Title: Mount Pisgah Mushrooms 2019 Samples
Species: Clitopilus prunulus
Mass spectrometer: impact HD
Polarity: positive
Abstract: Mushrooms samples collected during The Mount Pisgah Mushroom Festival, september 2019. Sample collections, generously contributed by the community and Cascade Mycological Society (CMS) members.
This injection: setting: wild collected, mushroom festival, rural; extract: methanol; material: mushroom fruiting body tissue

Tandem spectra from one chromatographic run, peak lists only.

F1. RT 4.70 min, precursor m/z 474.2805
mz_array: [130.040, 131.024, 176.050, 248.151, 256.155, 270.135, 284.152, 288.148, 302.163, 303.167, 306.268, 334.154, 456.270, 474.279]
intensity_array: [43, 60, 101, 58, 85, 112, 45, 45, 999, 187, 57, 97, 100, 57]

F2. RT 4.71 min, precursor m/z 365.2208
mz_array: [95.056, 121.075, 159.095, 171.095, 195.080, 196.083, 215.162, 220.116, 315.181, 331.179, 333.194, 334.196, 363.206, 365.221]
intensity_array: [15, 15, 13, 14, 208, 17, 17, 67, 20, 22, 119, 17, 249, 999]

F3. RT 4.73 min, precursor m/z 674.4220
mz_array: [202.083, 246.075, 331.178, 333.193, 334.197, 335.208, 336.212, 360.206, 363.205, 364.209, 365.221, 366.225, 594.409, 630.430]
intensity_array: [57, 64, 62, 745, 151, 410, 78, 61, 999, 199, 418, 77, 61, 39]

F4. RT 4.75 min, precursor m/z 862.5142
mz_array: [88.009, 106.022, 154.988, 173.000, 245.211, 260.039, 263.223, 337.264, 338.267, 350.260, 417.234, 504.269, 522.280, 523.283]
intensity_array: [60, 96, 114, 64, 46, 49, 158, 999, 241, 95, 93, 121, 245, 65]

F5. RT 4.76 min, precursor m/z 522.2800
mz_array: [81.039, 88.009, 95.057, 98.956, 106.022, 109.074, 123.091, 154.988, 173.000, 245.211, 263.223, 337.264, 338.268, 350.259]
intensity_array: [52, 118, 81, 121, 90, 62, 38, 156, 167, 46, 118, 999, 241, 130]

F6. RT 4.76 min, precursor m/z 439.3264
mz_array: [81.039, 95.057, 109.074, 112.060, 116.044, 158.070, 161.085, 162.088, 175.098, 268.176, 279.217, 378.293, 420.316, 437.343]
intensity_array: [114, 143, 61, 75, 160, 336, 999, 106, 244, 154, 72, 156, 94, 806]

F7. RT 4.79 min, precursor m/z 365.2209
mz_array: [121.074, 135.019, 135.093, 145.005, 163.017, 164.020, 195.080, 254.196, 271.203, 333.194, 345.243, 363.205, 363.257, 365.221]
intensity_array: [30, 80, 34, 47, 455, 44, 100, 43, 41, 69, 122, 73, 53, 999]

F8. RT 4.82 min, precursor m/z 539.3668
mz_array: [154.136, 208.152, 209.155, 210.167, 222.168, 268.177, 293.246, 295.262, 313.237, 339.254, 367.250, 368.254, 380.272, 539.367]
intensity_array: [195, 255, 49, 97, 86, 61, 121, 53, 49, 81, 999, 231, 50, 40]

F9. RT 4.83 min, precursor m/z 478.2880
mz_array: [81.039, 95.057, 98.956, 109.074, 154.988, 173.000, 216.045, 263.223, 306.267, 307.271, 337.263, 338.267, 339.270, 475.318]
intensity_array: [33, 62, 35, 36, 43, 30, 29, 51, 205, 44, 999, 236, 28, 44]

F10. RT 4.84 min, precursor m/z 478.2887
mz_array: [81.039, 95.057, 107.057, 109.073, 123.091, 154.989, 263.222, 306.268, 307.271, 320.212, 337.263, 338.266, 475.319, 476.321]
intensity_array: [46, 52, 54, 50, 44, 41, 49, 216, 45, 57, 999, 216, 139, 58]

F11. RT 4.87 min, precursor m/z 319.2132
mz_array: [148.061, 171.060, 172.064, 173.068, 187.092, 188.095, 189.099, 200.097, 201.100, 214.114, 215.118, 271.185, 299.188, 317.193]
intensity_array: [100, 130, 147, 117, 615, 999, 692, 137, 158, 118, 131, 100, 195, 228]

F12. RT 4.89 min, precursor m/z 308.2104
mz_array: [97.073, 107.058, 122.033, 125.070, 135.055, 138.103, 164.085, 165.088, 178.102, 192.119, 193.123, 262.203, 290.199, 293.199]
intensity_array: [26, 35, 28, 42, 25, 42, 999, 92, 29, 411, 41, 72, 128, 45]

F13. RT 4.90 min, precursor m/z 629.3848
mz_array: [166.065, 187.092, 269.177, 271.192, 315.185, 316.188, 317.200, 318.203, 319.212, 325.203, 326.206, 330.194, 331.178, 365.221]
intensity_array: [50, 310, 53, 61, 999, 230, 699, 133, 54, 465, 110, 100, 158, 55]

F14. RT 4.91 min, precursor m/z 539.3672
mz_array: [154.136, 168.154, 208.152, 222.168, 293.247, 295.262, 311.185, 313.238, 339.255, 367.250, 368.254, 369.257, 380.308, 473.294]
intensity_array: [57, 33, 59, 76, 29, 37, 37, 30, 36, 999, 251, 30, 110, 29]

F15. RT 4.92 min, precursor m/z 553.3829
mz_array: [86.066, 168.153, 222.168, 224.184, 254.161, 268.177, 307.263, 309.279, 325.205, 327.254, 353.271, 381.267, 382.270, 394.288]
intensity_array: [75, 230, 255, 111, 67, 56, 122, 70, 57, 55, 81, 999, 262, 63]

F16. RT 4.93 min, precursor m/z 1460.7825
mz_array: [310.201, 350.199, 387.183, 449.270, 500.274, 501.277, 528.280, 597.307, 710.397, 1027.558, 1028.563, 1096.583, 1209.669, 1210.671]
intensity_array: [238, 263, 291, 288, 999, 273, 632, 249, 267, 509, 307, 222, 365, 241]

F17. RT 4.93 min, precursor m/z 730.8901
mz_array: [86.066, 133.036, 136.052, 159.055, 162.033, 198.130, 211.126, 234.092, 275.126, 387.183, 388.189, 388.237, 391.236, 500.271]
intensity_array: [172, 175, 190, 170, 200, 231, 175, 418, 311, 999, 202, 190, 196, 426]

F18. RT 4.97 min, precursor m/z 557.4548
mz_array: [95.057, 105.042, 109.074, 119.060, 133.076, 147.093, 161.111, 175.127, 189.145, 317.236, 331.252, 375.317, 539.445, 557.455]
intensity_array: [77, 59, 56, 70, 63, 62, 76, 102, 63, 76, 57, 66, 74, 999]

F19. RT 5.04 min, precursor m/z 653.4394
mz_array: [191.085, 301.203, 319.213, 320.216, 329.162, 330.165, 357.194, 358.198, 359.201, 375.205]
intensity_array: [43, 34, 165, 37, 132, 27, 999, 236, 28, 23]

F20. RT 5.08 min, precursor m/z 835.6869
mz_array: [279.217, 309.063, 349.225, 478.250, 479.253, 500.235, 507.312, 521.281, 523.296, 524.325, 525.318, 541.312, 790.546, 835.688]
intensity_array: [999, 531, 558, 698, 300, 494, 421, 454, 722, 530, 569, 424, 374, 861]

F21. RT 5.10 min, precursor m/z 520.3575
mz_array: [104.079, 184.053, 417.291, 418.295, 433.287, 434.290, 435.294, 461.283, 520.357]
intensity_array: [22, 93, 147, 42, 999, 266, 40, 30, 205]

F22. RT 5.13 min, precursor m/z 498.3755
mz_array: [144.078, 236.133, 237.137, 318.267, 337.263, 480.365, 481.367, 498.376]
intensity_array: [55, 999, 117, 27, 23, 176, 56, 811]

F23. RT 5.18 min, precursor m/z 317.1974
mz_array: [105.042, 109.075, 133.041, 133.075, 147.057, 149.072, 157.080, 159.095, 171.095, 173.109, 187.093, 271.193, 315.183, 317.198]
intensity_array: [42, 33, 34, 36, 146, 39, 31, 31, 33, 36, 68, 56, 36, 999]

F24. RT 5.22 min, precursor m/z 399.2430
mz_array: [83.057, 89.013, 98.955, 101.068, 104.042, 107.058, 124.975, 142.986, 151.088, 199.054, 200.060, 243.084, 277.200, 299.147]
intensity_array: [124, 48, 650, 345, 88, 54, 211, 393, 47, 999, 86, 91, 117, 168]

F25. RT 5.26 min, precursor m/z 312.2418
mz_array: [117.044, 133.078, 155.063, 159.094, 169.079, 173.112, 183.097, 185.113, 197.113, 211.130, 212.135, 253.180, 254.183, 255.195]
intensity_array: [90, 110, 303, 209, 158, 160, 120, 86, 191, 368, 85, 999, 207, 180]

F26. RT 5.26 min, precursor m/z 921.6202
mz_array: [333.163, 339.181, 351.176, 369.187, 370.189, 627.394, 628.398, 629.399]
intensity_array: [38, 230, 98, 216, 39, 999, 397, 90]

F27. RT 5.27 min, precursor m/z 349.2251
mz_array: [155.063, 159.094, 169.081, 173.111, 183.097, 197.113, 211.130, 253.180, 254.183, 301.250, 313.206, 329.247, 347.260, 349.225]
intensity_array: [103, 107, 52, 80, 44, 117, 187, 762, 165, 43, 45, 113, 245, 999]

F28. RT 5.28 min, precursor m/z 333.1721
mz_array: [93.042, 95.057, 121.075, 123.091, 133.077, 147.057, 159.092, 169.080, 173.111, 191.159, 211.130, 212.135, 253.180, 254.183]
intensity_array: [210, 170, 248, 276, 203, 343, 178, 192, 150, 181, 198, 270, 469, 999]

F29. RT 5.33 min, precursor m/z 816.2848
mz_array: [91.025, 291.052, 292.056, 309.064, 310.068, 311.070, 321.065, 399.115, 400.119, 427.112, 563.168, 703.196, 816.284]
intensity_array: [59, 130, 25, 999, 180, 23, 40, 165, 45, 30, 36, 22, 30]

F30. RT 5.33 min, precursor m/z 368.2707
mz_array: [81.038, 91.024, 95.057, 106.022, 107.058, 109.075, 125.070, 135.093, 182.133, 307.253, 308.254, 329.202, 366.291, 366.324]
intensity_array: [177, 118, 304, 171, 205, 142, 114, 109, 120, 999, 245, 125, 273, 181]

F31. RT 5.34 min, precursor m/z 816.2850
mz_array: [91.025, 291.053, 292.056, 309.064, 310.067, 311.070, 321.065, 399.115, 400.119, 427.112, 563.168, 816.284]
intensity_array: [86, 138, 27, 999, 184, 25, 52, 182, 49, 30, 32, 32]

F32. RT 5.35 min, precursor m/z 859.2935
mz_array: [91.025, 291.053, 292.056, 309.064, 310.068, 311.070, 319.212, 321.065, 399.116, 400.119, 427.113, 560.368, 563.167, 565.322]
intensity_array: [47, 126, 21, 999, 200, 26, 29, 43, 169, 57, 33, 34, 41, 29]

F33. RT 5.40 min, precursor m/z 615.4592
mz_array: [317.197, 318.200, 319.213, 320.217, 321.221]
intensity_array: [132, 28, 999, 203, 20]

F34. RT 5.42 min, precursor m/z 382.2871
mz_array: [74.028, 79.023, 81.039, 84.014, 93.040, 95.057, 102.027, 107.058, 109.074, 120.039, 121.075, 133.076, 161.110, 364.276]
intensity_array: [306, 39, 116, 57, 40, 143, 585, 39, 73, 999, 40, 48, 39, 43]

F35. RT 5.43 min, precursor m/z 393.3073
mz_array: [157.079, 195.097, 207.099, 208.106, 209.114, 211.130, 223.131, 234.124, 235.132, 249.148, 250.155, 251.163, 375.296, 376.300]
intensity_array: [548, 346, 201, 206, 375, 222, 363, 197, 574, 999, 902, 594, 877, 250]

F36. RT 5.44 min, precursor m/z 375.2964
mz_array: [157.079, 195.097, 197.114, 208.106, 209.114, 211.130, 223.131, 234.123, 235.132, 236.139, 249.148, 250.155, 251.163, 375.296]
intensity_array: [443, 348, 182, 231, 414, 180, 334, 178, 611, 226, 781, 865, 484, 999]

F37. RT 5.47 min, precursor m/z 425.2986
mz_array: [133.076, 145.078, 147.093, 159.095, 173.075, 191.086, 197.113, 213.110, 227.125, 235.131, 265.144, 283.158, 409.303, 425.296]
intensity_array: [551, 639, 542, 559, 555, 515, 630, 548, 665, 906, 584, 764, 780, 999]

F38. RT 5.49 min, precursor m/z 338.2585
mz_array: [67.021, 76.008, 81.039, 93.041, 95.057, 105.042, 107.058, 109.074, 119.059, 121.075, 133.077, 147.093, 161.110, 263.223]
intensity_array: [250, 332, 628, 305, 999, 264, 265, 656, 254, 367, 316, 291, 271, 291]

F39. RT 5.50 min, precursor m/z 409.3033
mz_array: [131.060, 143.061, 145.077, 157.079, 183.096, 185.112, 195.098, 197.113, 209.114, 223.131, 237.149, 363.296, 391.292, 409.303]
intensity_array: [717, 597, 815, 825, 991, 687, 682, 789, 625, 667, 656, 670, 999, 886]

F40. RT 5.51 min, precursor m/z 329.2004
mz_array: [145.041, 157.042, 171.059, 172.064, 187.092, 188.095, 199.093, 209.114, 213.109, 214.113, 226.119, 227.126, 269.175, 271.191]
intensity_array: [28, 41, 189, 29, 999, 126, 108, 39, 246, 28, 27, 122, 69, 29]

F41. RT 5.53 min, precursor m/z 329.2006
mz_array: [109.074, 147.056, 149.073, 171.059, 175.091, 187.092, 189.107, 199.092, 201.109, 213.109, 227.126, 253.182, 271.191, 272.194]
intensity_array: [245, 92, 424, 155, 288, 657, 244, 75, 86, 163, 96, 88, 999, 112]

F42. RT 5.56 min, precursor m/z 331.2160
mz_array: [105.042, 107.058, 121.074, 145.078, 149.072, 157.078, 159.093, 171.059, 187.091, 197.114, 253.181, 255.196, 271.192, 331.215]
intensity_array: [266, 261, 321, 388, 900, 232, 399, 225, 999, 386, 891, 250, 892, 283]

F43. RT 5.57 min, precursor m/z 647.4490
mz_array: [315.184, 317.198, 321.228, 333.194, 335.209, 336.210, 337.221, 345.230, 346.234, 353.219, 355.216, 644.416, 645.433, 647.450]
intensity_array: [102, 138, 155, 106, 417, 90, 50, 117, 91, 143, 86, 77, 399, 999]

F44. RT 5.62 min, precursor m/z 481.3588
mz_array: [86.066, 109.073, 123.091, 130.061, 132.077, 133.079, 151.088, 255.196, 272.199, 307.180, 315.219, 316.223, 479.282, 479.309]
intensity_array: [986, 320, 367, 306, 999, 238, 220, 252, 375, 193, 672, 228, 455, 442]

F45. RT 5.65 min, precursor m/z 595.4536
mz_array: [86.065, 133.077, 147.095, 211.133, 253.179, 307.214, 308.215, 311.207, 312.211, 592.391, 593.232, 593.353, 593.455, 595.454]
intensity_array: [19, 19, 18, 19, 18, 88, 17, 238, 56, 20, 20, 33, 19, 999]

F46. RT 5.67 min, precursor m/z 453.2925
mz_array: [72.049, 73.052, 86.066, 123.091, 132.076, 143.094, 179.086, 189.103, 334.300, 335.304, 362.296, 450.306, 451.314, 453.291]
intensity_array: [999, 57, 61, 51, 62, 61, 62, 83, 540, 128, 92, 56, 96, 815]

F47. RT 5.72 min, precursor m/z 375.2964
mz_array: [157.079, 159.094, 195.098, 197.113, 208.107, 209.114, 211.129, 223.131, 234.123, 235.132, 249.148, 250.156, 251.163, 375.296]
intensity_array: [492, 176, 254, 141, 130, 270, 163, 231, 127, 470, 698, 730, 454, 999]

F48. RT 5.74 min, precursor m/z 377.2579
mz_array: [157.079, 195.097, 208.107, 209.115, 211.130, 223.131, 234.123, 235.132, 236.138, 249.148, 250.156, 251.163, 375.297, 377.257]
intensity_array: [340, 225, 141, 290, 144, 306, 139, 487, 183, 560, 516, 338, 638, 999]

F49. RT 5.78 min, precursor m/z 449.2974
mz_array: [119.024, 123.017, 136.050, 137.054, 165.033, 173.111, 175.091, 185.112, 326.235, 382.302, 383.306, 384.312, 447.285, 449.297]
intensity_array: [37, 39, 132, 32, 60, 78, 33, 35, 88, 176, 92, 31, 124, 999]

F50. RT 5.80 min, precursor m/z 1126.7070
mz_array: [256.212, 284.208, 496.298, 532.333, 595.370, 596.376, 631.403, 696.428, 714.441, 715.445, 843.486, 844.490, 1108.695, 1126.707]
intensity_array: [217, 429, 568, 430, 763, 221, 500, 231, 999, 400, 597, 333, 272, 748]

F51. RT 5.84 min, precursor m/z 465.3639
mz_array: [86.066, 109.074, 130.040, 132.056, 144.058, 146.037, 159.069, 170.040, 188.051, 189.053, 205.078, 416.285, 421.309, 463.279]
intensity_array: [60, 33, 35, 31, 51, 182, 267, 31, 999, 102, 136, 34, 25, 33]

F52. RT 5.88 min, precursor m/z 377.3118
mz_array: [107.058, 118.059, 142.054, 149.109, 157.079, 158.082, 159.094, 171.096, 197.113, 237.147, 251.164, 252.171, 253.178, 377.311]
intensity_array: [73, 68, 76, 113, 999, 106, 526, 102, 69, 65, 112, 106, 83, 631]

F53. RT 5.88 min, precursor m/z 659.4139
mz_array: [247.079, 247.115, 248.087, 264.082, 265.085, 293.087, 317.197, 335.208, 363.168, 367.239, 541.311, 559.324, 657.410, 659.410]
intensity_array: [491, 169, 199, 999, 143, 763, 223, 336, 285, 211, 249, 279, 367, 460]

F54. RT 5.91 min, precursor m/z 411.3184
mz_array: [131.061, 157.078, 173.075, 183.096, 195.098, 197.113, 227.126, 249.148, 251.163, 267.161, 269.176, 375.296, 393.306, 411.317]
intensity_array: [608, 929, 593, 560, 620, 794, 636, 613, 877, 634, 907, 724, 999, 580]

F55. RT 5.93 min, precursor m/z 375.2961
mz_array: [157.079, 159.096, 163.016, 171.095, 181.029, 209.114, 235.132, 249.151, 250.156, 251.160, 355.217, 356.221, 373.229, 375.294]
intensity_array: [751, 457, 556, 166, 173, 231, 260, 193, 249, 222, 999, 158, 500, 355]

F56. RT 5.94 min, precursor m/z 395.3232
mz_array: [155.062, 157.080, 169.083, 197.115, 199.129, 211.133, 223.131, 235.131, 249.148, 250.156, 251.163, 253.179, 375.295, 377.314]
intensity_array: [420, 999, 225, 275, 284, 231, 234, 273, 385, 240, 454, 235, 357, 260]

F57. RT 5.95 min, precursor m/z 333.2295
mz_array: [79.023, 81.041, 95.057, 109.073, 119.059, 145.072, 171.063, 189.115, 203.088, 213.110, 231.126, 331.179, 331.213, 333.228]
intensity_array: [83, 82, 74, 89, 94, 47, 48, 53, 226, 64, 60, 71, 107, 999]

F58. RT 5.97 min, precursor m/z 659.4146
mz_array: [121.074, 247.081, 264.081, 293.086, 317.196, 335.211, 339.185, 341.200, 363.168, 367.238, 368.241, 541.312, 656.402, 657.413]
intensity_array: [179, 200, 194, 356, 267, 275, 223, 193, 235, 772, 185, 174, 219, 999]

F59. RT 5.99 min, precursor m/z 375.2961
mz_array: [157.079, 195.097, 197.112, 207.099, 208.107, 209.114, 221.114, 223.130, 234.124, 235.132, 249.148, 250.155, 251.163, 375.294]
intensity_array: [383, 374, 162, 157, 175, 422, 221, 318, 187, 533, 793, 788, 550, 999]

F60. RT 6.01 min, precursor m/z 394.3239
mz_array: [81.039, 86.066, 87.070, 95.057, 107.058, 109.073, 123.091, 132.077, 133.079, 157.078, 235.132, 249.147, 250.155, 375.295]
intensity_array: [110, 999, 78, 124, 51, 64, 52, 930, 100, 54, 41, 76, 42, 83]

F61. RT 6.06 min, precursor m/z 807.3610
mz_array: [135.017, 247.079, 248.082, 359.137, 360.140, 379.273, 449.296, 451.314, 471.195, 472.197, 583.250, 584.253, 695.305, 807.360]
intensity_array: [350, 962, 124, 999, 191, 115, 67, 81, 469, 126, 217, 83, 115, 429]

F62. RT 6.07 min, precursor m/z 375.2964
mz_array: [157.080, 195.097, 197.114, 209.114, 211.131, 221.115, 223.131, 234.125, 235.132, 236.136, 249.148, 250.155, 251.162, 375.296]
intensity_array: [181, 196, 101, 172, 91, 118, 223, 116, 378, 85, 473, 567, 281, 999]

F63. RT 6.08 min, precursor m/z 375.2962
mz_array: [157.079, 195.098, 197.113, 208.109, 209.114, 211.131, 223.131, 225.146, 235.131, 237.147, 249.149, 250.156, 251.162, 375.296]
intensity_array: [159, 95, 211, 63, 170, 70, 138, 87, 230, 62, 489, 448, 170, 999]

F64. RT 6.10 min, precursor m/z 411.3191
mz_array: [107.057, 145.077, 157.079, 159.094, 185.111, 195.099, 197.115, 199.130, 215.126, 237.145, 287.190, 375.294, 391.290, 411.318]
intensity_array: [550, 642, 999, 610, 590, 558, 608, 764, 747, 537, 501, 579, 522, 841]

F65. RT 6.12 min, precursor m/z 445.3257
mz_array: [107.058, 135.090, 147.096, 149.109, 161.076, 173.110, 189.070, 283.156, 285.171, 343.253, 409.298, 425.299, 443.295, 445.320]
intensity_array: [341, 394, 308, 266, 515, 315, 999, 466, 389, 259, 405, 554, 670, 688]

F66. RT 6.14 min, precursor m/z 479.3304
mz_array: [109.075, 183.130, 191.167, 306.266, 367.238, 377.258, 378.261, 379.264, 461.197, 476.321, 477.296, 477.336, 479.330]
intensity_array: [10, 15, 11, 13, 13, 437, 74, 9, 13, 13, 27, 82, 999]

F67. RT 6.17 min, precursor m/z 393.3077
mz_array: [195.098, 197.113, 209.114, 211.130, 221.115, 223.131, 227.126, 239.127, 241.143, 249.149, 251.163, 267.160, 305.215, 375.296]
intensity_array: [493, 427, 881, 409, 648, 820, 965, 414, 738, 803, 369, 999, 427, 662]

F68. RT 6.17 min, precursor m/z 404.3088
mz_array: [103.024, 120.054, 121.057, 122.069, 131.022, 133.077, 149.038, 166.064, 167.067, 345.225, 358.301, 359.306, 360.311, 404.309]
intensity_array: [29, 999, 105, 20, 37, 25, 36, 329, 45, 23, 667, 211, 25, 582]

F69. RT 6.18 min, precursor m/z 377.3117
mz_array: [157.078, 159.095, 195.098, 221.114, 223.129, 235.130, 236.138, 237.146, 249.148, 250.156, 251.167, 252.171, 375.295, 377.309]
intensity_array: [533, 350, 266, 489, 361, 306, 304, 226, 342, 333, 279, 235, 999, 400]

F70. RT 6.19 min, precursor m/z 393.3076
mz_array: [157.078, 195.098, 197.113, 209.115, 211.131, 221.115, 223.130, 227.126, 239.127, 241.142, 249.149, 267.160, 305.214, 375.297]
intensity_array: [339, 468, 422, 876, 341, 564, 694, 845, 346, 586, 750, 999, 332, 440]

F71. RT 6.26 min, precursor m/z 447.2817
mz_array: [105.048, 121.038, 132.031, 163.090, 247.114, 338.208, 339.217, 340.220, 356.224, 405.277, 406.304, 445.270, 445.320, 447.281]
intensity_array: [70, 75, 295, 74, 191, 223, 407, 98, 152, 110, 390, 167, 218, 999]

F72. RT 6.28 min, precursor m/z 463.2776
mz_array: [93.040, 135.091, 191.160, 353.203, 355.214, 356.216, 357.224, 419.319, 447.276, 460.339, 461.263, 461.307, 461.349, 463.277]
intensity_array: [33, 31, 28, 23, 338, 65, 26, 28, 38, 54, 36, 51, 36, 999]

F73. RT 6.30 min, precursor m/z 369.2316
mz_array: [135.091, 149.109, 154.102, 163.088, 191.161, 205.048, 239.085, 285.002, 321.206, 339.208, 355.308, 367.234, 369.231]
intensity_array: [117, 59, 69, 54, 127, 54, 48, 75, 84, 72, 65, 160, 999]

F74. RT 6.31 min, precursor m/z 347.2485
mz_array: [69.038, 93.041, 95.056, 107.058, 119.059, 121.075, 131.059, 135.093, 145.078, 149.109, 163.127, 185.115, 191.086, 245.138]
intensity_array: [140, 299, 190, 312, 174, 294, 157, 224, 164, 999, 142, 132, 173, 157]

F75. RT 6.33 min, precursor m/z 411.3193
mz_array: [69.037, 145.078, 157.080, 173.075, 174.079, 175.091, 187.092, 191.086, 192.089, 213.109, 267.157, 391.289, 393.308, 394.314]
intensity_array: [67, 126, 53, 999, 144, 273, 75, 935, 115, 90, 66, 48, 124, 56]

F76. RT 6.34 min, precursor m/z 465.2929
mz_array: [131.022, 357.231, 358.235, 359.239, 463.311, 465.292]
intensity_array: [17, 175, 44, 6, 13, 999]

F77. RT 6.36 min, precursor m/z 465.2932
mz_array: [131.020, 315.187, 337.171, 357.231, 358.233, 375.242, 447.278, 463.274, 463.306, 465.293]
intensity_array: [28, 8, 12, 221, 47, 6, 6, 23, 16, 999]

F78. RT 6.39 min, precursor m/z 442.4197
mz_array: [93.039, 109.075, 135.092, 186.166, 191.161, 252.253, 264.253, 270.264, 282.266, 283.267, 300.278, 335.207, 381.288, 442.418]
intensity_array: [105, 79, 89, 416, 107, 201, 184, 238, 999, 140, 700, 319, 84, 233]

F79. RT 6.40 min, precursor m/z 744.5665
mz_array: [184.053, 272.241, 274.238, 317.197, 319.205, 385.228, 391.290, 449.293, 461.202, 564.507, 600.511, 601.521, 741.456, 742.452]
intensity_array: [999, 157, 168, 380, 122, 118, 153, 138, 200, 131, 179, 121, 697, 276]

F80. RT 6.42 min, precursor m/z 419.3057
mz_array: [95.054, 105.043, 109.074, 119.059, 120.054, 123.027, 137.033, 143.066, 154.986, 255.170, 321.131, 417.291, 417.317, 419.306]
intensity_array: [45, 37, 59, 45, 36, 44, 40, 38, 65, 43, 46, 58, 77, 999]

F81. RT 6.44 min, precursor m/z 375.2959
mz_array: [157.078, 195.097, 197.113, 207.098, 209.113, 210.121, 211.128, 223.130, 234.122, 235.131, 249.148, 250.155, 251.163, 375.297]
intensity_array: [496, 248, 208, 176, 473, 169, 288, 343, 179, 578, 999, 800, 536, 996]

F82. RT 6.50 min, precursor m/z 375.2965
mz_array: [135.093, 149.108, 157.078, 159.095, 171.096, 197.112, 209.114, 223.130, 235.132, 249.148, 250.156, 251.164, 253.180, 375.296]
intensity_array: [105, 127, 999, 538, 150, 160, 115, 109, 114, 497, 399, 115, 112, 857]

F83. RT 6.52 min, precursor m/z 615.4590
mz_array: [301.202, 317.197, 318.200, 319.214, 320.218, 335.209, 336.211, 529.368, 595.432, 596.434, 597.442, 599.459, 613.444, 615.459]
intensity_array: [32, 235, 48, 84, 17, 522, 92, 14, 66, 27, 13, 13, 456, 999]

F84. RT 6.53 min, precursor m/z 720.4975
mz_array: [286.240, 287.245, 304.251, 305.255, 384.222, 385.224, 386.229, 599.501, 621.484, 622.487, 702.487, 703.495, 720.498]
intensity_array: [172, 47, 768, 172, 999, 207, 36, 42, 46, 27, 46, 22, 493]

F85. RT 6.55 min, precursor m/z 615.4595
mz_array: [301.202, 317.198, 318.201, 319.212, 335.209, 336.212, 337.221, 529.366, 595.432, 599.464, 613.443, 615.458]
intensity_array: [15, 137, 29, 37, 644, 135, 48, 32, 37, 14, 155, 999]

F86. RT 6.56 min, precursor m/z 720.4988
mz_array: [132.077, 286.241, 287.241, 293.194, 304.252, 305.256, 384.222, 385.226, 576.506, 599.499, 621.489, 702.489, 703.485, 720.498]
intensity_array: [173, 148, 35, 39, 754, 178, 999, 276, 42, 47, 76, 67, 34, 501]

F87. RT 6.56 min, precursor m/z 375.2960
mz_array: [149.109, 157.079, 158.082, 159.094, 171.095, 183.096, 197.112, 223.132, 249.148, 250.155, 251.161, 252.172, 253.177, 375.296]
intensity_array: [114, 999, 85, 491, 102, 75, 64, 72, 113, 108, 65, 72, 81, 311]

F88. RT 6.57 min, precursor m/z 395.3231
mz_array: [69.037, 109.073, 157.079, 159.094, 183.096, 197.113, 199.130, 211.131, 223.130, 225.147, 251.164, 253.179, 375.298, 377.311]
intensity_array: [514, 392, 820, 443, 554, 470, 455, 999, 438, 424, 821, 518, 554, 404]

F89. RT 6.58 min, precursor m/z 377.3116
mz_array: [142.055, 149.110, 157.079, 158.084, 159.094, 160.098, 171.095, 197.113, 249.150, 250.154, 251.165, 252.171, 375.295, 377.311]
intensity_array: [146, 124, 999, 113, 450, 71, 77, 70, 65, 70, 79, 73, 92, 522]

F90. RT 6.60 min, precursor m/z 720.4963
mz_array: [120.940, 286.240, 304.251, 305.254, 384.223, 385.225, 386.238, 576.511, 599.501, 600.507, 601.514, 621.485, 622.486, 720.498]
intensity_array: [90, 174, 876, 172, 999, 207, 166, 56, 279, 118, 53, 387, 178, 504]

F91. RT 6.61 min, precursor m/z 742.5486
mz_array: [181.136, 184.053, 286.239, 287.248, 290.234, 291.221, 304.252, 308.245, 317.197, 461.196, 483.239, 544.466, 562.480, 599.504]
intensity_array: [216, 305, 999, 202, 464, 227, 425, 266, 258, 452, 186, 193, 323, 358]
